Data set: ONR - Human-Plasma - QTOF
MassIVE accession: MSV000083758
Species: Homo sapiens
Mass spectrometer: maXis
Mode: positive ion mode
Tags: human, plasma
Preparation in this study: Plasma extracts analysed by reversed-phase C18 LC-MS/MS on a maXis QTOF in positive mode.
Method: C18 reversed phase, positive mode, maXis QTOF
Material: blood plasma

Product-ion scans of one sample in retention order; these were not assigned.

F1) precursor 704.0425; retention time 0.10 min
644.0114 100
645.0175 20
602.0292 10
685.9885 4
646.0032 4

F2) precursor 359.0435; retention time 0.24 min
269.0482 100
359.0442 66
199.9907 38
301.0376 38
204.0240 28
255.0328 27
132.0027 21
257.0484 16
146.0189 12
270.0525 9
226.0061 8
283.0264 8
315.0552 7
126.9745 7

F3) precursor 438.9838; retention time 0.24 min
403.0081 100
381.0233 22
80.9484 15
199.9902 11
404.0107 8
164.9303 8
255.0324 6
198.8636 4
82.9451 4
207.0122 4
138.9072 4
335.0191 3
382.0236 3
206.8958 3

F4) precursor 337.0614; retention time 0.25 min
337.0610 100
204.0240 66
279.0565 63
132.0032 48
146.0187 33
203.0764 31
178.0079 23
175.0448 22
233.0501 17
261.0451 12
138.0528 10
221.0503 9
160.0337 9
162.0495 9

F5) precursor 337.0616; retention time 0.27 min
337.0618 100
204.0239 75
279.0562 71
132.0032 58
146.0187 42
203.0766 34
178.0085 26
175.0450 25
233.0512 22
138.0523 15
261.0463 14
221.0500 12
217.0565 11
160.0342 8

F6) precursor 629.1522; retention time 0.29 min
337.0617 100
338.0643 12
315.0794 10

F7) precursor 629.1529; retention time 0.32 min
337.0616 100
315.0799 16
338.0657 11
160.0610 7
204.0233 4
331.0459 4

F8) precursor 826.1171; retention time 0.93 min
622.0281 100
188.0705 38
623.0291 15
205.0972 13
189.0744 7

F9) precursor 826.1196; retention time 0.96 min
622.0288 100
188.0703 33
623.0311 16
205.0966 13
189.0735 5

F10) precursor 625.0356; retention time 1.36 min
622.0287 100
623.0318 18
540.0062 11
477.9903 5
558.0168 3

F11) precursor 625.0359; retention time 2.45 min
622.0289 100
623.0319 18
540.0064 11
477.9883 4
558.0166 4

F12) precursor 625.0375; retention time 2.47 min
622.0288 100
623.0313 18
540.0063 11
477.9885 5
558.0166 4

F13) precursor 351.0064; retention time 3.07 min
349.1836 100
190.1220 37

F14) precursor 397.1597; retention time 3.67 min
397.1602 100
361.1816 9
234.1450 3
362.1911 2
225.1060 2

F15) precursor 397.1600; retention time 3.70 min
397.1589 100
361.1817 10

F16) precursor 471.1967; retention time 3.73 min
471.1956 100
435.2205 12
156.0776 7
353.0935 6
156.0087 5
436.2234 4
108.0434 3
318.0663 3
218.0229 2
311.0808 2
286.0948 2
383.1020 2
113.0176 1
134.0605 1

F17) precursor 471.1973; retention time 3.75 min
471.1967 100
435.2197 8
156.0769 7
311.0817 7
108.0444 5
156.0114 4
436.2280 4
153.0416 2
353.0912 2
254.1022 2
286.0935 2
169.0883 2
218.0250 2
121.0514 2

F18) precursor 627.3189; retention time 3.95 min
624.0341 100
627.3209 41
542.0107 18
625.0469 11
541.0131 7
623.0352 6
560.0268 5
270.0020 4
478.0087 4

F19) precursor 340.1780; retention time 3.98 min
229.0736 100
247.0862 65

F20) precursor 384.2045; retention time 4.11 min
205.1302 100
178.1212 32
384.2052 25
183.1500 15
156.1391 6
206.1358 5
140.0689 4
133.0876 4
129.0591 3

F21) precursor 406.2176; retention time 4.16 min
406.2197 100
246.1858 13
403.7102 8
133.0864 8

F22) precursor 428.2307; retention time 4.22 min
428.2305 100
133.0860 5
333.1126 3
425.7265 3
426.2241 3
425.2340 3

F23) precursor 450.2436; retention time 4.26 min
450.2426 100
447.2286 6
447.7332 5
436.2710 4
89.0582 4
448.2497 3
288.1948 3
189.0443 3
272.2039 3
304.1903 3
207.0574 3
151.0044 2

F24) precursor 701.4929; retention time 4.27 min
701.4955 100
644.0122 27
645.0186 5
622.0256 3

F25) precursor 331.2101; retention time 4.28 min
331.2090 100
255.1148 13
227.1206 4
176.8932 2
329.1975 2
123.1189 2
232.0330 2
213.1193 2
149.0603 2

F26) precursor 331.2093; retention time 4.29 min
331.2093 100
255.1109 16
329.1940 7
227.1168 5
256.1169 5
240.0880 3
210.0908 2
199.1269 2
184.1013 2
225.0679 2

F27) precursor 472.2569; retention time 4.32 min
472.2554 100
469.2453 9
469.7471 8
290.2162 4
133.0891 3

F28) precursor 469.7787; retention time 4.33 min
468.2568 100
467.1924 91
207.0538 64
177.1110 61
414.2456 55
133.0866 54
240.1159 51
447.2292 50

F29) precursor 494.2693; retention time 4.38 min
494.2701 100
491.1601 15
332.2242 8
133.0873 7
492.2941 7
491.2712 7
492.1646 5
300.1911 3
475.1768 3
491.7607 2
350.2315 2

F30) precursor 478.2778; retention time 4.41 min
478.2800 100
332.2222 10
314.2136 7
460.2798 7
350.2256 5

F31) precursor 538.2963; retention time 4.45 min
538.2959 100
535.2845 7
133.0864 3
535.7933 3
536.2919 3
89.0618 2
144.0775 2
345.0396 1
177.1118 1

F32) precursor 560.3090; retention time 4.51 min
560.3069 100
89.0562 5
557.8062 5
124.0805 5
144.0754 4
109.1008 3

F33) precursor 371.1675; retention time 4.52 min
371.1652 100
270.4750 11
318.4925 9
308.4934 6
191.1065 6
297.4861 6
328.5016 5
290.4812 5
276.4848 5
351.9614 4

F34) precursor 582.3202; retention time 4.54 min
582.3224 100
80.9485 4
133.0829 3
579.3082 3
359.0731 2
580.3013 2

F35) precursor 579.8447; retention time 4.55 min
89.0621 100

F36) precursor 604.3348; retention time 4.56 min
604.3373 100
601.3204 10
89.0610 6
601.8286 3
177.1110 2

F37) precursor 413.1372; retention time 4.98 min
142.9381 100
253.1944 16
213.1625 13
157.0997 11
197.1360 8
254.2044 8
211.1463 7
271.2063 5
144.9308 4
130.0654 4
145.1036 3

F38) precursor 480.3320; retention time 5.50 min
480.3299 100
316.2654 42
317.2654 18
478.3133 5

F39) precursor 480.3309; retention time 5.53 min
480.3309 100
316.2661 78
317.2649 21
334.2759 15
335.2748 6
318.2708 6
478.3319 5
223.0940 5

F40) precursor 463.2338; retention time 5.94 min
191.1068 100
205.1222 68
141.0180 47
217.1223 33
287.1986 22
316.2643 18
461.2513 15
165.0928 13
245.1507 13
231.1383 11
288.2064 11
203.1061 10
163.0786 10
297.1811 8

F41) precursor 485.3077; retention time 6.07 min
485.3089 100
483.2908 13
482.2823 4

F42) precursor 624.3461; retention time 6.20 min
622.0288 100
255.2108 12
540.0068 12
477.9891 5
558.0179 4

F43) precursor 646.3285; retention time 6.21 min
469.2940 100
470.2963 30
451.2813 14
646.3279 8
471.3030 6
452.2833 6
644.0094 5
469.2368 3

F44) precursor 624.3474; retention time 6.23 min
622.0292 100
540.0060 13
477.9908 5
255.2106 5
558.0169 4

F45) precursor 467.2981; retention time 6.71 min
467.2971 100
465.2837 15
355.2170 5

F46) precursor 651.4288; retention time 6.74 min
651.4313 100

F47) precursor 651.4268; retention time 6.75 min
651.4265 100
651.3404 4

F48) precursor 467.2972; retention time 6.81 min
467.2972 100
465.2779 16

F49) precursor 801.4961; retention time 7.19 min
801.4993 100
181.0831 4

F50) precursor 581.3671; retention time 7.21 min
581.3655 100
80.9508 2

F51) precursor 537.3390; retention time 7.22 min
537.3401 100
137.0950 2
499.3006 2

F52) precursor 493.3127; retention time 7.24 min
493.3120 100
80.9477 3
197.0757 3

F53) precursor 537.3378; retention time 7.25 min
537.3409 100
499.3064 6
80.9471 5
123.0406 5
109.1009 4

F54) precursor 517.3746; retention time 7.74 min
517.3703 100
343.2272 24
80.9495 6
446.2214 6
344.2244 5

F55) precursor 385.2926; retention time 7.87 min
385.2927 100
324.3272 12
297.2792 11
373.2230 7
337.2090 5
121.1013 5

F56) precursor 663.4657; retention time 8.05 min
663.4646 100
343.2236 19
345.2432 5
140.0670 5
425.2853 4

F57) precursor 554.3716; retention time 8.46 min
554.3709 100
551.6342 62
552.6329 19
550.6313 10
80.9485 6
201.1110 6
551.4078 5

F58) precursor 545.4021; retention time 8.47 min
545.4035 100
389.2531 5
331.2150 4
447.3001 4
353.2613 4
543.3854 3
505.3301 3

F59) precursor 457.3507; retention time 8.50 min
457.3499 100
343.2247 13
345.2330 4
399.3394 3
344.2239 3

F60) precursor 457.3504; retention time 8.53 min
457.3509 100
343.2234 25
345.2378 17
123.0401 7
137.0965 6
419.3529 6
344.2299 4

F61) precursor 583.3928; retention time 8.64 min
583.3924 100
581.3742 7

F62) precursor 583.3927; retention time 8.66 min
583.3927 100
581.3739 5

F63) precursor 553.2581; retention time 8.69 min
550.6302 100
553.2572 61
551.6322 43
298.3498 4
163.0711 3

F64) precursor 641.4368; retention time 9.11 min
641.4338 100
283.2621 15
311.2936 13
638.6122 6
123.0409 4
121.0114 3
236.8563 3
639.6140 3
195.0983 3
180.9001 3
209.0771 3

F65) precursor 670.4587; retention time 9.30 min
670.4553 100
80.9490 7
311.2947 6
312.2941 6
221.1148 4

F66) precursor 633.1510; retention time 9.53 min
633.1517 100
357.0657 7
355.0697 6
356.0693 5
299.0669 4
301.0601 3
373.1028 3
225.0563 3
123.0439 3
631.4836 3
358.0694 2
181.0883 2
223.0626 2
255.1185 2

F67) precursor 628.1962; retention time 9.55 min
355.0714 100
223.0638 47
299.0630 41
356.0720 37
285.0108 31
225.0438 31
281.0496 25
357.0696 24
371.1017 24
266.9980 23
359.0290 22
341.0190 13
224.0650 12
207.0313 11

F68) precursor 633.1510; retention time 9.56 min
633.1511 100
357.0675 12
356.0700 5
225.0536 5
355.0741 5
301.0628 5
358.0672 4
300.0669 4
283.0489 4
283.2628 4
285.0108 4
287.0071 3
223.0626 3
123.0404 3

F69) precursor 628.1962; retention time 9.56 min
355.0710 100
223.0645 42
285.0101 28
299.0620 27
356.0724 22
281.0536 21
359.0316 21
371.1005 16
225.0439 16
266.9981 15
372.1006 11
357.0654 10
331.1039 7
341.0180 7

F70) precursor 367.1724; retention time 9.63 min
123.0806 100
183.0638 66
123.0430 60
193.0863 52
293.1361 48

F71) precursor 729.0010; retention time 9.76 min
728.9952 100
184.8909 13
80.9481 12
123.0477 11
295.1548 11
164.0794 11

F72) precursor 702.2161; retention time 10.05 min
355.0700 100
223.0639 46
299.0634 41
356.0703 41
359.0298 34
285.0112 32
357.0692 28
371.1017 24
341.0195 20
225.0442 19
281.0523 18
429.0880 16
149.0465 14
297.0830 13

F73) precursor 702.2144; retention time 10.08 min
355.0698 100
223.0629 45
299.0610 35
285.0108 32
359.0267 31
356.0722 29
429.0860 22
281.0499 21
341.0183 21
371.1013 20
431.0899 12
357.0703 10
225.0443 10
147.0637 9

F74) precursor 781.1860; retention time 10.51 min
781.1909 100
355.0720 11
357.0666 10
356.0706 7
223.0624 6
300.0622 5
301.0595 4
341.0154 4
299.0594 4
283.1153 3
225.0625 3
359.0305 3
283.0540 3
281.0508 3

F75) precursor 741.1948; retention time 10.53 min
299.0612 100
359.0302 70
281.0509 64
415.0356 52
300.0609 44
149.0445 43
341.0214 41
225.0444 40
355.0724 32
221.0847 28
239.0947 28
282.0521 28
147.0642 26
167.0557 26

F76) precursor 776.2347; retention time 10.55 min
355.0716 100
299.0605 34
223.0646 33
371.1033 33
285.0085 24
356.0705 23
359.0311 23
281.0505 21
429.0916 20
373.1002 17
357.0648 12
149.0445 10
361.0284 8
283.0516 8

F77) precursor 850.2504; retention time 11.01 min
355.0722 100
356.0687 32
371.1010 30
429.0873 22
299.0639 20
359.0300 19
281.0477 19
357.0675 18
223.0660 18
430.0945 15
149.0458 12
341.0201 11
445.1197 11
285.0122 10

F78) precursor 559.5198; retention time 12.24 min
559.5181 100
209.0800 6
137.0563 6
181.0875 6
283.1111 5
329.1608 4
237.1114 4
557.2956 4
195.1010 4
123.0461 4
255.1231 4
179.0999 3
235.1317 3
90.9781 3

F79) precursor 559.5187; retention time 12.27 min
559.5181 100
123.0419 9
137.0578 7
209.0766 7
557.4416 6
223.0931 5
195.0952 5
181.0837 5
197.0772 4
107.9694 4
557.3926 4
138.0641 4
255.1201 3
163.0002 3

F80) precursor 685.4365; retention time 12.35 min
685.4368 100
197.0777 14
123.0418 14
683.4328 12
329.1569 10
195.0961 8
253.1045 7
311.1477 7
181.0844 7
193.0840 7
179.0682 7
251.1632 7
163.0751 7
239.0927 6

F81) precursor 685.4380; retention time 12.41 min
685.4381 100
329.1570 10
255.1166 10
683.4264 10
181.0821 9
683.3691 9
251.1269 8
123.0421 8
683.6234 8
137.0584 7
267.1211 6
180.0689 6
245.1108 6
249.1454 6

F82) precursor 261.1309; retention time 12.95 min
261.1309 100
259.1139 7
189.0888 4
161.0949 4
162.1102 4

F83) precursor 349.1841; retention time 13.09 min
349.1820 100
347.1624 9
184.8837 7
132.9880 7
291.1581 6
133.0976 5
179.0667 4
